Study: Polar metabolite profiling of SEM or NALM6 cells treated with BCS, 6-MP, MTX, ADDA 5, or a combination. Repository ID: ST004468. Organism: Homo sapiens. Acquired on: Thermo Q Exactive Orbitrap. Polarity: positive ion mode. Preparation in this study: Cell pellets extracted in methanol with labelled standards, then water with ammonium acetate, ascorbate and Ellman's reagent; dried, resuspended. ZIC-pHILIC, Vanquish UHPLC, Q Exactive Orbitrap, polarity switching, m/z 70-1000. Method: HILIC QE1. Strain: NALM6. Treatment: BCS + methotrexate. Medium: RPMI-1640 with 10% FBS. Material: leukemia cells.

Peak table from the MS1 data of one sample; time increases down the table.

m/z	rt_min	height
484.253	1.85	2.0e5
605.549	1.85	1.9e5
100.509	1.85	1.8e5
599.503	1.85	1.8e5
119.081	1.85	1.8e5
87.055	1.85	1.8e5
86.060	1.85	1.6e5
154.097	1.85	1.6e5
810.526	1.85	1.5e5
421.128	1.85	1.4e5
132.102	1.85	1.4e5
100.508	1.85	1.3e5
551.170	1.85	1.2e5
397.202	1.85	1.1e5
130.159	1.85	1.1e5
164.143	1.85	9.0e4
158.092	1.85	7.8e4
144.076	1.88	1.4e5
89.071	1.88	1.1e5
213.098	1.88	8.7e4
603.534	1.91	1.8e5
902.393	1.93	6.7e5
682.362	1.93	4.7e5
885.366	1.93	3.8e5
629.544	1.93	2.8e5
918.369	1.93	2.4e5
877.560	1.93	2.4e5
696.360	1.93	2.4e5
362.157	1.93	2.2e5
466.175	1.99	7.6e5
125.092	1.99	2.8e5
716.522	1.99	2.5e5
842.585	1.99	2.5e5
89.952	1.99	1.7e5
87.399	2.01	8.6e5
838.629	2.01	8.4e5
813.681	2.01	8.1e5
720.551	2.01	8.0e5
462.966	2.01	7.5e5
792.553	2.01	7.4e5
